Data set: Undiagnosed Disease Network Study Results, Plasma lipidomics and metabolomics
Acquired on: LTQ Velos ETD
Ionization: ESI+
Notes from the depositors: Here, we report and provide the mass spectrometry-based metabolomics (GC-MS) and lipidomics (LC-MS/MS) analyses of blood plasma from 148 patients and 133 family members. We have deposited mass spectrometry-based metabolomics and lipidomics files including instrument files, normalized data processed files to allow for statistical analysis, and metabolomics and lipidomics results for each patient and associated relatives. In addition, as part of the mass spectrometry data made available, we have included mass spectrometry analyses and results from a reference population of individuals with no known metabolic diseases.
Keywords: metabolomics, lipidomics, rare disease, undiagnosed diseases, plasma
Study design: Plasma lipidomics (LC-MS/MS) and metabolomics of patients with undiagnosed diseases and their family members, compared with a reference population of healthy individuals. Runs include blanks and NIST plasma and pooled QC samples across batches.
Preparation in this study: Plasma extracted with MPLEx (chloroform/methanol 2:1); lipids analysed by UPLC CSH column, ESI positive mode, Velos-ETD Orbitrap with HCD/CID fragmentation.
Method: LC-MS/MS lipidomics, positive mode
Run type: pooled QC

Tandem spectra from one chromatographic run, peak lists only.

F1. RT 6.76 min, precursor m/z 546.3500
104.1068 <42.6> / 105.1101 <13.6> / 106.1105 <1.9> / 124.9993 <1.2> / 184.0734 <100.0> / 185.0770 <33.8> / 186.0777 <18.0> / 258.1101 <1.3> / 259.1131 <1.0> / 527.3328 <4.8> / 528.3356 <10.0> / 546.3450 <31.8>

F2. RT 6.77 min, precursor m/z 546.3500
184.0864 <28.1> / 185.0642 <8.3> / 186.0999 <2.7> / 526.4611 <2.6> / 527.4072 <100.0> / 528.3681 <65.0> / 529.3849 <15.6>

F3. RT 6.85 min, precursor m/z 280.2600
128.1312 <1.8> / 142.1043 <1.8> / 149.0374 <2.0> / 151.1914 <2.5> / 156.1558 <2.2> / 163.1512 <1.6> / 165.2067 <3.8> / 170.2009 <2.7> / 175.1664 <1.9> / 179.2177 <3.9> / 184.2252 <3.4> / 189.2177 <1.5> / 198.1918 <2.0> / 210.2006 <1.5> / 240.1401 <2.4> / 245.2609 <41.7> / 263.2726 <100.0> / 270.8336 <2.3>

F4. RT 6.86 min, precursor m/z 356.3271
151.1989 <6.1> / 199.0617 <8.4> / 253.1482 <6.8> / 256.1695 <10.8> / 264.3325 <20.4> / 268.1606 <11.4> / 279.3414 <15.7> / 282.2813 <13.9> / 295.3141 <6.4> / 296.2814 <30.2> / 299.3136 <5.6> / 300.1539 <6.0> / 311.2478 <18.6> / 314.2757 <11.0> / 320.2234 <23.8> / 321.2808 <14.3> / 338.2314 <100.0> / 339.1646 <55.5>

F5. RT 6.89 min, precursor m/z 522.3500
184.0590 <20.8> / 185.0670 <9.4> / 186.0875 <5.3> / 502.4261 <4.2> / 503.3931 <23.1> / 504.3500 <100.0> / 505.1444 <1.1>

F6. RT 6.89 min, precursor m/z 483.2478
104.1069 <37.9> / 105.1103 <2.6> / 124.9998 <1.6> / 146.9819 <26.6> / 184.0735 <100.0> / 185.0772 <6.9> / 258.1109 <1.8> / 299.2584 <2.6> / 337.2742 <13.4> / 359.2563 <1.3> / 439.2229 <3.7> / 464.3138 <7.9> / 465.3188 <2.2> / 483.2487 <74.7>

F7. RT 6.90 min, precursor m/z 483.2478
104.0876 <14.7> / 146.9254 <4.8> / 184.0767 <34.3> / 185.0536 <3.7> / 337.2825 <2.1> / 359.2580 <3.9> / 439.3070 <2.2> / 464.3489 <100.0> / 465.3313 <54.4> / 466.3789 <1.6>

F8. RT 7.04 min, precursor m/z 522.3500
104.1068 <40.1> / 105.1100 <12.8> / 106.1106 <1.5> / 124.9999 <1.2> / 167.9794 <6.0> / 184.0734 <100.0> / 185.0769 <36.9> / 186.0776 <26.0> / 339.2827 <1.9> / 458.4059 <1.8> / 461.2042 <24.8> / 468.3887 <1.2> / 479.2118 <1.4> / 486.4006 <1.1> / 504.3356 <10.3> / 522.3468 <25.9>

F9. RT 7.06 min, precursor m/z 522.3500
184.0566 <13.8> / 185.1085 <6.9> / 186.1664 <4.2> / 461.2401 <19.1> / 468.4701 <1.4> / 485.4959 <1.4> / 486.5248 <4.0> / 502.4410 <3.5> / 503.4439 <7.3> / 504.3845 <100.0> / 505.3555 <3.7>

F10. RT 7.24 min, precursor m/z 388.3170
99.0792 <3.0> / 109.0809 <1.7> / 123.0605 <2.3> / 139.1450 <1.7> / 169.1606 <4.0> / 227.2119 <1.6> / 269.3032 <4.0> / 300.2098 <2.2> / 325.2903 <3.0> / 328.2678 <2.4> / 330.3806 <1.5> / 342.3323 <3.9> / 343.2810 <3.0> / 353.2734 <11.8> / 370.3236 <17.9> / 371.2104 <100.0> / 372.1510 <1.7> / 388.3217 <44.8>

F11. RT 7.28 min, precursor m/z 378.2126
97.0740 <65.8> / 99.0858 <56.2> / 101.0765 <33.4> / 111.1334 <29.4> / 112.9987 <39.6> / 115.0420 <56.1> / 123.0194 <33.8> / 141.1057 <26.2> / 155.1716 <20.1> / 157.0594 <76.6> / 195.0598 <37.6> / 231.1898 <20.8> / 248.1789 <24.7> / 290.1525 <21.9> / 318.1953 <23.2> / 343.1053 <22.7> / 360.3597 <100.0> / 361.2777 <89.4>

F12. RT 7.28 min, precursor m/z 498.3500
104.1068 <3.2> / 125.0008 <1.7> / 184.0735 <100.0> / 185.0771 <41.2> / 186.0779 <28.9> / 480.3338 <2.4> / 498.3504 <2.2>

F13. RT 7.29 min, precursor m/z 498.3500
124.9933 <2.1> / 184.0905 <91.7> / 185.0981 <40.9> / 186.1121 <21.1> / 478.4432 <4.4> / 479.4292 <52.9> / 480.4188 <100.0> / 481.4542 <2.0>

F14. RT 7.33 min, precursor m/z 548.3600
104.1069 <42.3> / 105.1101 <13.4> / 125.0004 <1.8> / 145.0307 <1.2> / 184.0735 <100.0> / 185.0771 <37.4> / 186.0779 <21.1> / 232.9527 <1.2> / 294.8799 <1.0> / 380.9254 <1.2> / 398.6961 <1.1> / 530.3493 <6.4> / 548.3583 <13.4>

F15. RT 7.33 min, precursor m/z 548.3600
184.0605 <30.6> / 185.0839 <9.0> / 186.0607 <3.8> / 528.4544 <4.2> / 529.4511 <88.1> / 530.4040 <100.0> / 531.3421 <2.7>

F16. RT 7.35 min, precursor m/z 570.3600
184.1042 <16.0> / 371.3573 <1.3> / 510.3276 <4.8> / 511.3603 <2.5> / 552.3959 <100.0> / 553.4579 <19.9>

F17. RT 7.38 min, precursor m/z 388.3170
157.1654 <2.2> / 183.1629 <1.8> / 195.0843 <2.1> / 243.0290 <1.8> / 255.1974 <3.6> / 269.2297 <8.6> / 283.1082 <1.6> / 288.1964 <2.6> / 311.3120 <2.5> / 325.2960 <4.3> / 328.3165 <2.9> / 343.0717 <2.8> / 344.1769 <2.4> / 352.3651 <2.7> / 353.1812 <11.3> / 370.3156 <16.4> / 371.3085 <100.0> / 373.1335 <1.7>

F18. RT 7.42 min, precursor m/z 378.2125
95.1265 <18.1> / 97.0697 <33.1> / 99.0603 <60.6> / 101.0475 <22.8> / 111.1260 <17.0> / 113.0623 <33.5> / 115.0254 <44.5> / 123.1058 <20.2> / 141.1378 <29.0> / 157.1299 <44.6> / 195.0723 <31.5> / 248.1162 <49.3> / 318.2127 <20.3> / 332.3300 <16.9> / 343.2850 <17.3> / 359.6706 <26.5> / 360.3152 <100.0> / 361.1852 <87.1>

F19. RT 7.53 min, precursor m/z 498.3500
104.1068 <41.9> / 105.1101 <12.3> / 106.1105 <1.3> / 124.9996 <1.0> / 184.0733 <100.0> / 185.0769 <36.5> / 186.0776 <20.5> / 259.1146 <1.1> / 314.2762 <1.6> / 315.2798 <1.9> / 479.3330 <4.0> / 480.3349 <8.4> / 498.3456 <21.5>

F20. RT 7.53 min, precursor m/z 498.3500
104.1050 <7.4> / 105.0806 <2.5> / 184.0928 <24.7> / 185.0470 <8.1> / 186.0831 <1.3> / 478.7005 <3.7> / 479.3688 <100.0> / 480.2830 <28.0>

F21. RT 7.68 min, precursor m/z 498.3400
104.1068 <40.3> / 105.1101 <11.3> / 106.1105 <1.7> / 124.9993 <1.6> / 184.0734 <100.0> / 185.0771 <37.2> / 186.0777 <26.8> / 314.2791 <1.4> / 315.2795 <2.3> / 480.3347 <7.9> / 498.3456 <16.1>

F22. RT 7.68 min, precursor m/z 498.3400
104.1246 <7.8> / 105.1142 <3.4> / 184.1152 <28.3> / 185.1040 <10.8> / 186.0851 <4.8> / 478.4945 <5.2> / 479.4255 <64.7> / 480.3930 <100.0>

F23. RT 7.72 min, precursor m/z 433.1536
159.1535 <2.2> / 187.1685 <1.6> / 189.1917 <1.7> / 215.2478 <9.7> / 223.1354 <7.0> / 226.9755 <1.7> / 243.2126 <1.8> / 244.9731 <9.3> / 271.2447 <10.3> / 279.1157 <27.7> / 321.0150 <25.5> / 335.1798 <72.6> / 369.3122 <1.4> / 377.1078 <100.0> / 378.0192 <3.4> / 398.2573 <1.4> / 415.3560 <13.5> / 416.2915 <8.5>

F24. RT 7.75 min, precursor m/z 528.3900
104.1068 <44.5> / 184.0734 <100.0> / 258.1105 <1.8> / 345.3273 <2.0> / 510.3830 <9.9> / 528.3932 <36.3>

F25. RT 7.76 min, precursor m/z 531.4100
104.1068 <49.0> / 105.1101 <13.3> / 106.1106 <1.4> / 184.0734 <100.0> / 185.0770 <35.7> / 186.0777 <23.4> / 258.1104 <1.1> / 259.1136 <1.4> / 348.3406 <1.1> / 512.3937 <3.8> / 513.3950 <16.6> / 531.4052 <75.1>

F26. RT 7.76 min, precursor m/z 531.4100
184.1028 <30.8> / 185.0589 <10.5> / 186.0931 <4.7> / 511.5217 <4.5> / 512.4997 <77.7> / 513.4565 <100.0> / 514.2400 <2.3>

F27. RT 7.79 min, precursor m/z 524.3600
184.0911 <27.3> / 185.0873 <9.5> / 186.0772 <4.5> / 504.4476 <4.0> / 505.4432 <57.9> / 506.4063 <100.0> / 507.2400 <1.2>

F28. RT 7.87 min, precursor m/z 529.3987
184.0417 <21.1> / 185.0745 <5.1> / 511.4967 <15.4> / 512.4739 <100.0> / 513.2700 <1.0>

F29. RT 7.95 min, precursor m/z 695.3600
239.1333 <11.5> / 293.1979 <11.5> / 296.9815 <11.1> / 335.0706 <16.1> / 379.3786 <10.3> / 407.1528 <10.9> / 409.2533 <10.1> / 419.2860 <10.9> / 450.8682 <10.7> / 493.3471 <13.4> / 565.3502 <30.8> / 581.4117 <12.1> / 635.5481 <21.8> / 637.5079 <24.4> / 665.7532 <10.0> / 677.2922 <34.4> / 678.3862 <19.8> / 686.7896 <100.0>

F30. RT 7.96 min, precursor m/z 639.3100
147.1170 <1.2> / 239.0475 <1.1> / 337.0239 <4.2> / 338.0275 <4.5> / 339.0289 <3.0> / 393.0865 <5.6> / 394.0901 <10.7> / 395.0923 <9.0> / 470.1211 <2.5> / 471.1241 <3.7> / 525.1793 <3.0> / 526.1842 <17.1> / 527.1871 <36.1> / 582.2466 <24.3> / 583.2498 <100.0> / 639.3129 <12.5>

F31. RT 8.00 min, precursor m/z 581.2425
469.1754 <1.5> / 470.2534 <1.2> / 525.3752 <100.0> / 526.1886 <74.0> / 526.9192 <1.8>

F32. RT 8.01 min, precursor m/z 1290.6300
518.4108 <29.2> / 546.6841 <44.9> / 587.5002 <26.1> / 614.4308 <27.3> / 624.4781 <58.5> / 648.3354 <28.5> / 651.5253 <72.9> / 653.4240 <100.0> / 787.4384 <45.4> / 930.9318 <45.7> / 957.6313 <91.1> / 972.1494 <91.4> / 1100.5941 <47.0> / 1108.8936 <30.5> / 1186.7687 <35.6> / 1187.6233 <28.4> / 1235.6162 <32.2> / 1273.4369 <62.0>

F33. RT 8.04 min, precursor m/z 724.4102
480.4806 <22.2> / 517.5171 <20.8> / 574.4633 <20.6> / 578.6307 <21.5> / 594.2886 <19.9> / 636.3737 <27.5> / 650.4252 <21.1> / 663.3087 <36.4> / 664.4711 <61.6> / 665.4998 <31.1> / 666.6287 <33.1> / 689.5020 <38.5> / 690.5945 <65.4> / 692.5466 <26.9> / 705.8220 <53.8> / 706.5342 <71.7> / 707.4880 <100.0> / 716.2095 <57.3>

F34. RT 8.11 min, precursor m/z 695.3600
195.0987 <27.9> / 435.2321 <40.1> / 449.3724 <29.6> / 451.3295 <28.8> / 463.2767 <45.3> / 465.2888 <35.4> / 491.2777 <33.5> / 493.2537 <29.5> / 565.3065 <91.4> / 607.4743 <45.4> / 635.6745 <46.8> / 637.6265 <40.2> / 641.6956 <26.5> / 659.3092 <45.6> / 676.8576 <39.8> / 677.5384 <100.0> / 678.5828 <48.8> / 686.7935 <30.6>

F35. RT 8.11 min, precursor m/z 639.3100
337.0238 <4.1> / 338.0267 <4.2> / 339.0295 <4.2> / 393.0872 <5.9> / 394.0897 <10.0> / 395.0918 <9.0> / 470.1205 <2.6> / 471.1245 <4.1> / 525.1692 <3.1> / 526.1841 <17.2> / 527.1868 <37.8> / 582.2463 <22.1> / 583.2495 <100.0> / 639.3120 <13.3>

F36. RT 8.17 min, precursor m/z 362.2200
97.1017 <13.2> / 99.0684 <16.1> / 101.1177 <11.3> / 111.1356 <9.7> / 113.1052 <11.0> / 115.0906 <10.9> / 123.1193 <8.2> / 141.1521 <4.8> / 157.1284 <15.3> / 180.9796 <5.2> / 232.1630 <6.3> / 299.2967 <4.3> / 302.2077 <5.5> / 303.2484 <5.0> / 326.2550 <7.7> / 327.1951 <6.6> / 344.4031 <39.6> / 345.2117 <100.0>

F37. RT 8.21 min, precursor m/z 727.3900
123.0421 <3.5> / 137.0579 <2.1> / 181.0829 <2.8> / 184.0738 <2.0> / 195.0998 <2.7> / 223.0936 <1.8> / 237.1110 <2.2> / 251.1266 <1.6> / 253.1035 <2.5> / 253.1410 <1.7> / 295.1524 <1.9> / 369.1836 <9.1> / 557.2048 <5.3> / 613.2678 <37.6> / 614.2759 <3.6> / 669.3306 <100.0> / 670.3369 <13.8> / 727.3823 <31.3>

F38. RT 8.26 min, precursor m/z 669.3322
181.0263 <16.5> / 189.0313 <2.5> / 227.0473 <2.8> / 245.0942 <7.2> / 257.0580 <1.6> / 283.1099 <11.6> / 295.1097 <1.4> / 297.1259 <1.6> / 313.1204 <29.6> / 327.1366 <1.6> / 339.1727 <3.0> / 353.1882 <2.6> / 369.1830 <100.0> / 383.1987 <3.6> / 501.1443 <4.0> / 557.2074 <55.2> / 613.2700 <99.7> / 669.3320 <46.6>

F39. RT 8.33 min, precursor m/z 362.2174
97.0941 <13.0> / 99.0944 <15.6> / 111.0749 <6.9> / 123.0954 <8.0> / 132.1201 <2.9> / 139.0957 <2.9> / 141.1478 <4.3> / 157.1790 <15.3> / 171.1504 <3.3> / 173.1057 <3.2> / 181.0877 <4.0> / 243.2841 <3.5> / 263.1957 <3.1> / 287.2780 <4.9> / 303.3024 <4.9> / 327.2180 <15.6> / 344.3010 <30.1> / 345.2160 <100.0>

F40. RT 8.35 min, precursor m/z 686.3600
353.2329 <4.0> / 429.1525 <4.9> / 431.1740 <6.7> / 459.2625 <3.8> / 468.2930 <4.9> / 556.3998 <6.3> / 569.5323 <4.3> / 571.4644 <5.1> / 610.4281 <5.2> / 626.6285 <8.7> / 627.5197 <10.2> / 628.5541 <19.3> / 650.2178 <3.9> / 651.4836 <14.7> / 667.5406 <5.4> / 668.6078 <24.6> / 669.4664 <100.0> / 677.2426 <4.2>

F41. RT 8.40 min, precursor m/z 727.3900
293.1226 <2.4> / 353.1578 <2.7> / 383.1252 <2.4> / 425.3007 <2.7> / 467.1736 <2.8> / 483.2075 <5.2> / 539.3668 <3.4> / 597.4063 <8.5> / 629.4220 <2.6> / 639.4841 <3.4> / 653.4029 <3.9> / 667.4437 <11.3> / 669.4003 <100.0> / 683.4325 <4.7> / 691.4166 <2.4> / 708.3802 <2.6> / 709.4515 <11.4> / 710.5499 <3.2>

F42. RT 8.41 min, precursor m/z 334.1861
109.1272 <11.3> / 111.0464 <11.0> / 113.0746 <9.1> / 115.0256 <24.2> / 131.1405 <8.6> / 141.1281 <9.7> / 149.1135 <12.6> / 151.1398 <13.9> / 157.1861 <32.1> / 167.1733 <10.4> / 169.1919 <25.3> / 171.1924 <19.2> / 185.1211 <8.4> / 215.1934 <10.1> / 298.3235 <8.6> / 299.1594 <21.5> / 316.2875 <46.7> / 317.1526 <100.0>

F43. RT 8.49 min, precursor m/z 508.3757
104.0980 <33.7> / 123.1169 <1.3> / 157.0999 <1.0> / 184.1403 <3.4> / 378.3149 <1.1> / 419.2125 <0.8> / 420.4102 <1.1> / 431.2811 <1.4> / 443.9479 <0.9> / 445.4543 <1.3> / 448.3956 <1.7> / 449.3300 <2.6> / 472.4363 <1.1> / 473.2988 <1.0> / 489.4253 <2.7> / 490.3397 <8.9> / 491.3185 <2.7> / 508.3802 <100.0>

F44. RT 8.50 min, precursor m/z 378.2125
97.0686 <3.7> / 99.1187 <6.5> / 101.1401 <3.4> / 111.1274 <1.9> / 113.0771 <3.2> / 115.0875 <4.7> / 141.0580 <2.7> / 156.9756 <5.5> / 195.2071 <2.1> / 248.1339 <2.5> / 318.3028 <4.5> / 319.2193 <100.0> / 320.2206 <5.1> / 337.3048 <2.3> / 343.3273 <2.3> / 359.2609 <1.6> / 360.3762 <13.3> / 361.1895 <10.4>

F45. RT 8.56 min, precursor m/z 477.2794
123.0997 <4.2> / 291.1641 <4.2> / 347.1595 <9.0> / 363.0735 <7.8> / 377.2599 <4.2> / 389.3087 <6.2> / 403.2881 <5.0> / 415.3107 <9.1> / 417.2254 <22.6> / 419.2065 <18.8> / 431.3210 <11.2> / 433.3332 <6.2> / 440.4601 <4.4> / 441.3510 <18.6> / 442.2908 <5.6> / 458.3409 <15.7> / 459.3213 <100.0> / 460.2205 <34.5>

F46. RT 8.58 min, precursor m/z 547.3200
359.2965 <3.8> / 415.3809 <8.8> / 417.2715 <9.5> / 419.3038 <3.6> / 433.3776 <27.6> / 447.4471 <5.5> / 459.4343 <8.3> / 473.3847 <4.2> / 483.8112 <6.6> / 487.3018 <24.8> / 488.3792 <6.7> / 489.2865 <10.7> / 501.4286 <5.3> / 511.4097 <12.2> / 512.3861 <6.2> / 528.6025 <13.8> / 529.4720 <100.0> / 530.3873 <23.6>

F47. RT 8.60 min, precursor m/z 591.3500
311.2176 <9.0> / 339.3497 <27.1> / 405.3776 <8.9> / 433.3633 <7.9> / 461.2666 <25.5> / 477.3719 <10.1> / 503.3615 <16.6> / 517.3535 <11.0> / 519.4582 <7.7> / 531.3471 <25.0> / 533.3506 <19.4> / 545.4312 <10.1> / 547.2444 <7.3> / 555.5114 <15.1> / 556.4590 <9.5> / 572.6780 <12.9> / 573.5141 <100.0> / 574.5037 <36.2>

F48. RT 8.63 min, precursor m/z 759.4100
123.0416 <9.0> / 181.0836 <5.5> / 184.0736 <68.2> / 185.0768 <6.2> / 195.0994 <5.6> / 241.0633 <4.9> / 245.0942 <9.6> / 281.0517 <5.2> / 283.2637 <21.3> / 284.2674 <11.6> / 359.0262 <3.9> / 371.1990 <6.4> / 401.2088 <100.0> / 419.8564 <4.2> / 478.8653 <10.2> / 479.8680 <8.1> / 639.0689 <4.1> / 701.3582 <41.5>

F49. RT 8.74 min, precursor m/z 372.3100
169.1104 <1.9> / 221.2209 <1.6> / 266.9906 <2.4> / 283.2314 <100.0> / 283.9485 <6.1> / 295.1580 <2.0> / 297.1854 <1.6> / 309.1737 <1.6> / 311.7160 <2.4> / 314.2177 <2.0> / 326.2337 <1.8> / 327.1979 <4.7> / 336.1922 <2.5> / 337.2659 <11.0> / 354.2585 <12.6> / 355.1932 <60.7> / 356.0544 <54.7> / 357.0480 <2.7>

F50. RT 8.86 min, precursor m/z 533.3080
343.2130 <4.4> / 363.3833 <4.4> / 391.3310 <4.3> / 403.0865 <19.0> / 419.3503 <5.3> / 445.3798 <8.9> / 459.3223 <4.5> / 471.3396 <5.3> / 473.2434 <25.6> / 473.9786 <10.0> / 475.1298 <16.7> / 487.4851 <5.4> / 489.2372 <6.1> / 497.5353 <17.1> / 498.3395 <7.1> / 515.3281 <100.0> / 516.2163 <24.9> / 524.7878 <24.8>

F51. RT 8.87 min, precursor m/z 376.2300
97.0457 <12.0> / 99.0319 <37.5> / 101.0469 <5.5> / 109.1149 <5.4> / 111.1138 <6.7> / 113.0689 <10.9> / 115.0956 <8.4> / 156.9996 <46.7> / 169.0563 <5.7> / 171.0589 <6.5> / 299.0562 <9.5> / 316.1286 <9.9> / 317.1759 <4.9> / 325.2996 <5.8> / 341.1560 <36.0> / 357.4430 <5.9> / 358.3473 <30.7> / 359.1720 <100.0>

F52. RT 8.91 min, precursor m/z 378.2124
96.9898 <40.2> / 99.0846 <41.2> / 101.1043 <31.3> / 111.0383 <26.8> / 113.1352 <25.9> / 115.1061 <53.3> / 137.0934 <17.4> / 141.1124 <35.4> / 142.0773 <19.1> / 157.1034 <37.6> / 248.2336 <30.6> / 290.3383 <12.1> / 318.2843 <24.9> / 319.2092 <13.4> / 342.3263 <18.0> / 343.2249 <20.3> / 360.1735 <100.0> / 361.1550 <78.7>

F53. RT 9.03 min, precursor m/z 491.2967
111.0605 <6.8> / 115.0837 <6.2> / 123.0634 <9.4> / 157.1644 <13.5> / 239.1458 <5.6> / 248.2849 <6.9> / 305.2838 <6.9> / 362.2250 <27.0> / 403.4077 <7.7> / 404.4117 <5.9> / 432.3215 <25.2> / 434.3940 <6.5> / 456.5275 <6.7> / 457.2653 <17.6> / 473.4302 <35.5> / 474.4241 <100.0> / 475.3110 <67.0> / 483.4340 <19.5>

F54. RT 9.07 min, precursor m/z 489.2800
319.2247 <4.7> / 329.2215 <6.0> / 359.2937 <9.2> / 401.1209 <17.9> / 411.9742 <5.2> / 429.3095 <19.4> / 430.7906 <4.6> / 431.5049 <7.4> / 433.1027 <6.2> / 443.3716 <5.7> / 445.2449 <14.1> / 453.4014 <7.2> / 454.3341 <7.1> / 461.4447 <5.6> / 470.4503 <8.9> / 471.4146 <100.0> / 472.3048 <39.9> / 480.7919 <28.7>

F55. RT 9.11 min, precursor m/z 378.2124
97.0928 <42.4> / 99.0686 <100.0> / 109.1146 <21.3> / 113.0816 <32.8> / 115.0359 <66.0> / 123.1597 <33.5> / 141.1418 <37.5> / 142.1422 <15.4> / 155.1832 <24.6> / 157.1195 <35.7> / 195.2094 <23.2> / 231.2469 <23.8> / 247.8255 <21.6> / 336.2875 <19.0> / 342.3643 <21.3> / 343.1783 <30.3> / 360.3002 <87.4> / 361.3193 <73.8>

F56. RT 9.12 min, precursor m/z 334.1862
97.1029 <28.0> / 99.1256 <11.0> / 101.1162 <22.5> / 113.1049 <12.5> / 115.0758 <19.9> / 123.1130 <9.1> / 141.1647 <11.0> / 149.1763 <13.1> / 157.1199 <17.8> / 167.1484 <13.8> / 169.1288 <17.7> / 171.1639 <21.6> / 185.1190 <8.8> / 204.1815 <9.0> / 215.1775 <14.3> / 299.1696 <10.1> / 316.2568 <47.0> / 317.2001 <100.0>

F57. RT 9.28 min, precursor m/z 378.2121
95.0162 <15.6> / 97.1027 <26.8> / 99.0495 <62.6> / 101.1248 <25.3> / 111.0936 <20.2> / 113.1161 <47.8> / 115.1321 <43.1> / 123.1337 <16.8> / 141.0678 <31.5> / 142.1660 <14.2> / 155.1086 <15.4> / 157.1650 <42.0> / 248.2554 <37.2> / 314.9799 <15.6> / 318.2114 <13.0> / 332.3299 <13.9> / 360.2798 <100.0> / 361.2511 <98.6>

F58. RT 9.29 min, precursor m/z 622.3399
184.1076 <3.5> / 287.1611 <2.0> / 311.2746 <2.2> / 335.1811 <2.2> / 389.0612 <2.0> / 448.9912 <3.5> / 492.4042 <5.0> / 503.2250 <10.2> / 506.3017 <14.3> / 562.3205 <100.0> / 563.3121 <18.6> / 564.3066 <4.4> / 586.3555 <1.8> / 587.4125 <5.8> / 603.5355 <7.2> / 604.4875 <18.6> / 605.3546 <12.8> / 613.5408 <13.0>

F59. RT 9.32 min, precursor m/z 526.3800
184.0591 <15.2> / 185.0767 <6.2> / 186.0642 <3.6> / 506.4182 <3.5> / 507.4372 <13.3> / 508.4285 <100.0> / 509.4030 <5.2>

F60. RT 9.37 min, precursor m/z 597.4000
203.1060 <1.8> / 219.1845 <100.0> / 467.2357 <1.8> / 523.5540 <1.8> / 524.3420 <4.7> / 537.1201 <2.5> / 579.3894 <9.3> / 580.3469 <20.5>

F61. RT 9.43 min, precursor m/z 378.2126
97.1148 <52.8> / 99.0298 <62.2> / 101.0759 <35.3> / 113.0511 <37.4> / 115.0548 <45.9> / 123.0997 <32.9> / 127.0822 <13.5> / 141.0371 <20.5> / 155.1932 <21.1> / 157.1414 <43.7> / 231.1503 <17.9> / 248.1916 <71.6> / 318.2085 <44.5> / 332.2808 <15.6> / 342.1952 <19.8> / 343.2633 <29.8> / 360.3253 <100.0> / 361.2482 <88.8>

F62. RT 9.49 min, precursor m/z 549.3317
123.1021 <1.6> / 157.0934 <1.8> / 184.0838 <20.9> / 295.3122 <1.6> / 350.3785 <1.1> / 377.3187 <1.2> / 419.2974 <1.1> / 420.3094 <2.2> / 462.3713 <1.7> / 490.3320 <2.6> / 491.3542 <1.7> / 496.7843 <1.3> / 514.5054 <2.1> / 515.4332 <3.5> / 531.7586 <5.3> / 532.4195 <100.0> / 533.3097 <7.5>

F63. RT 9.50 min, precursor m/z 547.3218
255.2957 <5.5> / 417.3426 <16.0> / 419.3364 <5.9> / 433.2777 <8.5> / 447.4083 <5.1> / 459.3573 <11.6> / 485.4471 <7.0> / 486.8086 <9.2> / 487.4372 <41.5> / 488.3339 <16.7> / 489.3616 <11.6> / 501.5072 <9.2> / 503.4802 <6.4> / 511.4792 <10.5> / 512.3724 <10.3> / 528.5766 <14.6> / 529.4515 <100.0> / 530.3642 <34.0>

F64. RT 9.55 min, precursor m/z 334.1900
94.9974 <10.0> / 101.0568 <53.5> / 111.1428 <11.5> / 113.1100 <18.2> / 115.1350 <35.4> / 131.0183 <10.5> / 137.1374 <10.5> / 141.0906 <17.3> / 149.1436 <15.9> / 157.0237 <30.4> / 167.1218 <13.6> / 169.1356 <42.3> / 171.1580 <34.0> / 215.2020 <16.6> / 274.1732 <17.1> / 299.1393 <16.0> / 316.2538 <93.5> / 317.2384 <100.0>

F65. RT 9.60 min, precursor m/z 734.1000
304.9043 <1.6> / 360.8395 <7.3> / 419.8529 <33.5> / 435.8474 <2.4> / 436.8561 <3.2> / 453.8586 <1.8> / 476.8720 <2.6> / 477.8723 <2.0> / 478.8663 <100.0> / 483.1150 <1.5> / 555.0435 <2.1> / 557.0577 <12.5> / 558.0656 <1.8> / 614.0560 <6.4> / 616.0701 <18.4> / 674.0877 <1.3> / 675.0844 <42.8> / 734.0989 <9.0>

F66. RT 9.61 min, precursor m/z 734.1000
419.8479 <16.5> / 453.2091 <2.8> / 478.8448 <58.5> / 558.1962 <5.1> / 603.4246 <3.0> / 614.1019 <28.1> / 615.2004 <4.1> / 616.1042 <100.0> / 673.5057 <4.6> / 674.1800 <10.8> / 675.1462 <72.4> / 715.4543 <5.6> / 716.5137 <7.6>

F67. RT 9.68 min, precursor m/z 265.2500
97.1362 <6.1> / 109.1343 <5.6> / 111.1318 <5.3> / 121.1381 <3.6> / 123.1053 <5.4> / 125.1403 <2.8> / 135.1257 <6.6> / 137.1256 <5.2> / 149.1552 <7.7> / 151.1615 <7.1> / 163.1711 <5.6> / 165.1722 <4.5> / 177.1735 <5.1> / 191.2049 <3.0> / 205.1804 <2.0> / 219.1883 <2.6> / 223.1630 <1.8> / 247.2601 <100.0>

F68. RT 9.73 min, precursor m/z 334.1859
97.0794 <37.7> / 113.1363 <26.3> / 123.1308 <14.4> / 127.0562 <7.5> / 139.1636 <6.2> / 141.1230 <12.4> / 149.1528 <18.2> / 157.1365 <15.1> / 167.2011 <10.0> / 169.1303 <18.2> / 171.1680 <20.2> / 204.1536 <12.3> / 225.0879 <7.3> / 248.7498 <6.7> / 274.2873 <14.5> / 299.1927 <18.4> / 316.2949 <65.9> / 317.2672 <100.0>

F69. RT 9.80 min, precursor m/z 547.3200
309.2587 <2.8> / 361.0294 <3.0> / 373.1570 <2.4> / 403.3554 <3.2> / 417.2458 <8.4> / 447.1542 <3.6> / 459.2307 <6.8> / 485.3634 <2.6> / 487.2206 <15.1> / 489.2626 <7.5> / 501.2210 <2.8> / 503.2525 <3.2> / 511.2539 <6.4> / 512.3177 <4.9> / 528.5801 <7.6> / 529.3900 <40.6> / 530.3633 <15.2> / 547.3259 <100.0>

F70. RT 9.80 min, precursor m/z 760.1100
360.8396 <5.5> / 419.8534 <26.8> / 420.8557 <1.9> / 435.8484 <2.3> / 436.8559 <2.9> / 478.8666 <100.0> / 479.8683 <8.0> / 509.1293 <3.0> / 520.0300 <2.7> / 580.0520 <3.2> / 581.0584 <5.0> / 583.0744 <9.4> / 640.0722 <14.5> / 641.0770 <3.4> / 642.0860 <12.7> / 701.1008 <37.3> / 702.1038 <5.6> / 760.1154 <13.2>

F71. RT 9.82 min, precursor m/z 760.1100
419.9114 <12.5> / 478.8663 <39.8> / 509.1550 <8.9> / 527.2222 <6.3> / 580.0641 <2.9> / 639.4850 <10.3> / 640.1647 <100.0> / 641.1945 <5.4> / 642.1671 <78.8> / 658.2095 <2.5> / 699.5746 <3.5> / 700.2310 <13.8> / 701.2048 <47.9> / 702.3716 <2.4> / 741.5449 <2.1> / 743.5379 <1.9>

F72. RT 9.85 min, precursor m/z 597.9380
123.0417 <88.7> / 179.1046 <26.6> / 181.0840 <35.1> / 195.0987 <37.1> / 209.0799 <37.5> / 237.1103 <61.1> / 267.1211 <31.3> / 277.1391 <27.5> / 294.0344 <27.5> / 295.1516 <29.6> / 297.1241 <27.6> / 311.2953 <56.5> / 316.1954 <26.5> / 318.2194 <49.2> / 319.2249 <29.9> / 368.6692 <27.4> / 409.0693 <28.9> / 541.1614 <100.0>

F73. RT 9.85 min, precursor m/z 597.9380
293.1043 <7.9> / 295.1808 <8.1> / 311.0329 <11.4> / 353.2801 <12.2> / 409.2834 <11.9> / 467.3334 <17.2> / 509.3904 <10.9> / 523.2322 <10.5> / 537.7551 <69.5> / 538.5757 <10.2> / 539.3561 <18.2> / 540.3245 <8.2> / 541.1556 <20.4> / 542.1807 <8.6> / 553.3523 <7.6> / 579.4027 <43.9> / 580.3578 <35.4> / 581.4335 <100.0>

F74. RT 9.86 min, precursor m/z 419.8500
99.0201 <21.2> / 111.0602 <9.9> / 123.1270 <11.8> / 157.1465 <12.9> / 290.2754 <9.5> / 303.2331 <9.3> / 321.2410 <21.6> / 322.2603 <11.0> / 331.3530 <12.5> / 359.3232 <18.2> / 360.3729 <11.5> / 361.9948 <16.8> / 363.3252 <9.7> / 384.4102 <10.8> / 385.2917 <21.8> / 401.3509 <100.0> / 402.3448 <72.3> / 403.3586 <72.3>
